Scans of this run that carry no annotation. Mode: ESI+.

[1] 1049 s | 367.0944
Strong at m/z 309.0732, 349.3042.
Medium at m/z 233.1559, 279.2971, 307.8206, 311.2510, 325.3139, 331.2647, 340.2211, 350.3656.
Weak at m/z 245.3055, 323.0232.

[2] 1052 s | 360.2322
Strong at m/z 274.9948, 297.1968, 300.9070, 315.3252, 342.3215, 343.1925.
Medium at m/z 183.1745, 197.1297, 239.2277, 255.2638, 284.1081, 303.1302, 316.3333, 324.1452.

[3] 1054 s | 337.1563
Strong at m/z 319.3802.
Medium at m/z 155.1208, 179.1126, 195.1854, 243.9323, 279.3042, 281.2582, 291.3121, 292.3059, 320.1797.
Weak at m/z 138.0485, 139.1287, 146.9976, 192.0971.

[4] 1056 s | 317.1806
Strong at m/z 117.0014, 118.0198, 119.0200, 195.1073.
Medium at m/z 106.0640, 193.1918, 194.1835, 233.1705, 299.3351, 300.2957.
Weak at m/z 121.0319, 197.1803, 255.2910, 257.2251.

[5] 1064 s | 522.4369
Strong at m/z 505.4804.
Medium at m/z 145.0166, 289.1846, 361.3486, 433.4131, 504.4108.
Weak at m/z 217.1164.

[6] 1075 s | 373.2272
Strong at m/z 355.2916, 356.3831, 357.1943.
Medium at m/z 191.1051, 193.1110, 263.0652, 283.3044, 284.3539, 287.1466, 289.0197, 313.1934, 327.2869, 328.4088, 329.0983.

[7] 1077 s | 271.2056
Strong at m/z 253.2242.
Medium at m/z 97.0877, 145.0705, 165.1229, 197.1537, 211.1583, 229.1895, 235.2096, 243.2945, 254.1181.
Weak at m/z 161.1868, 169.0609, 209.1594, 213.2514.

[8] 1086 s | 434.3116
Strong at m/z 320.9832, 323.0038, 374.8917, 376.3227, 416.2628, 417.2999.
Medium at m/z 123.1192, 352.1540, 361.2637, 371.3862, 377.3537, 389.3106, 399.4571, 426.9629.

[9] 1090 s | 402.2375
Strong at m/z 283.2805, 318.2664, 339.3708, 384.3999, 385.2701.
Medium at m/z 246.3124, 325.2403, 342.1446, 357.3784, 359.9791, 362.9174, 366.3987, 374.4583, 393.3673.

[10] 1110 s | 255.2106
Strong at m/z 199.1174, 237.1359.
Medium at m/z 145.0161, 157.0441, 163.1512, 171.0479, 173.1318, 185.0737, 195.1055, 209.2165, 213.0552, 219.2369, 227.2502, 238.1955.

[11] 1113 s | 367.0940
Strong at m/z 140.1432.
Medium at m/z 116.0000, 119.9685, 128.9534, 145.9680, 149.0607, 149.1297, 241.1237, 321.9855, 354.6788.

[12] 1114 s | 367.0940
Strong at m/z 309.1154, 349.3402.
Medium at m/z 151.1544, 241.2358, 245.2139, 297.2685, 339.2599, 340.1367, 350.2743.
Weak at m/z 140.1608, 307.3488, 311.3138.

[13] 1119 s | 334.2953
Strong at m/z 131.0157, 316.2609.
Medium at m/z 82.9491, 113.0005, 151.1407, 202.2445, 205.1432, 220.1808, 251.2104, 272.0007, 273.0693, 278.1298, 293.2340, 317.3941.

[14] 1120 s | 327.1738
Strong at m/z 251.0162, 309.2508.
Medium at m/z 105.0360, 175.0634, 183.1399, 184.1888, 209.1325, 221.1611, 223.0923, 249.1647, 267.1689, 271.2005, 298.3666, 310.3211.

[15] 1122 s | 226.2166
Strong at m/z 166.1950, 208.2227.
Medium at m/z 97.0932, 123.1475, 126.0858, 137.1339, 143.9672, 148.1424, 150.1460, 167.0219, 190.1429, 198.2526, 199.2214, 209.1780.

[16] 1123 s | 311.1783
Strong at m/z 109.0585, 134.9835, 151.0844, 233.1590, 275.2795, 293.2794.
Medium at m/z 95.0803, 122.9631, 137.1518, 161.1260, 165.1103, 167.0810, 191.1983, 205.2485.

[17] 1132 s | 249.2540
Strong at m/z 132.0409.
Medium at m/z 118.0404, 165.0651, 205.1339, 231.2178.

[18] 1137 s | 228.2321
Strong at m/z 169.1703, 210.2121, 211.2484.
Medium at m/z 102.0231, 128.0985, 128.8388, 151.0818, 157.1734, 170.0430, 184.0589, 186.1760, 192.2450, 193.2061, 200.9183.

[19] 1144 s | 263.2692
Strong at m/z 132.1382.
Medium at m/z 151.0755, 245.2261.
Weak at m/z 104.9923.

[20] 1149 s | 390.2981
Strong at m/z 372.3596.
Medium at m/z 229.1223, 261.3232, 264.1942, 267.2763, 305.0830, 316.3373, 327.2997, 331.2390, 332.1754, 333.8232, 346.1569, 373.2922, 381.9035.

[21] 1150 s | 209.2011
Strong at m/z 191.0812.
Medium at m/z 107.0971, 125.1191, 161.0594, 167.1640, 168.1207, 181.1302, 182.2267, 192.0992.
Weak at m/z 82.9657.

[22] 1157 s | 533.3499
Strong at m/z 515.4538, 516.4049, 525.0518.
Medium at m/z 313.2347, 392.2470, 443.4723, 448.4689, 449.3703, 459.4150, 473.4678, 475.4380, 477.2361, 490.7047, 492.4760.

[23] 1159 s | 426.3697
Strong at m/z 408.4400, 409.3805, 418.1037.
Medium at m/z 369.3406, 381.4353.
Weak at m/z 111.0285, 185.0585, 273.2014, 329.3940, 363.3033.

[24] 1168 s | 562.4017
Strong at m/z 326.3502, 362.2857, 450.4968, 460.4371, 478.2526, 501.0414, 502.3226, 504.4245, 518.6981, 519.3636, 526.2814, 544.4063, 545.4818, 553.6089.

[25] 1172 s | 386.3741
Strong at m/z 328.3811.
Medium at m/z 283.3143, 351.2822, 368.4444, 369.3037.

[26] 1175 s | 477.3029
Strong at m/z 420.3007, 421.3033, 459.4630.
Medium at m/z 102.1393, 195.1371, 346.2466, 364.2766, 365.2855, 393.0835, 415.3928, 417.1931, 419.3802, 434.4592, 460.4165.

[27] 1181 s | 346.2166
Strong at m/z 207.1860, 311.3167, 328.3344.
Medium at m/z 149.0943, 181.0851, 202.2249, 216.2210, 233.2936, 291.1860, 301.3574, 302.2522.
Weak at m/z 262.0492, 288.1917.

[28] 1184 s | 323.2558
Strong at m/z 305.2576.
Medium at m/z 97.0123, 123.0481, 137.1077, 165.1606, 211.2019, 239.0273, 245.1706, 263.0081, 265.2796, 266.0749, 268.2949, 287.3257, 306.1660.

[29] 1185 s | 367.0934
Strong at m/z 309.0808, 340.0860, 349.3105.
Medium at m/z 183.1037, 193.1458, 245.1760, 255.1370, 283.0874, 307.2732, 311.2275, 321.3020, 325.2435, 331.3961, 348.3578.

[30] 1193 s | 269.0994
Strong at m/z 233.2067, 251.1611.
Medium at m/z 84.9746, 109.1097, 123.0763, 127.1254, 149.0238, 155.0406, 181.1829, 199.2500, 209.0680, 211.2164, 223.2498.
Weak at m/z 184.9802.

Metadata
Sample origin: Homo sapiens
Mass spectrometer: LTQ Orbitrap Velos
Run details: time: 24 h; method: lipidomics LC-MS/MS, positive mode, HSS T3, LTQ Orbitrap Velos; material: primary lung fibroblasts; treatment: mock infection (no virus)
Dataset: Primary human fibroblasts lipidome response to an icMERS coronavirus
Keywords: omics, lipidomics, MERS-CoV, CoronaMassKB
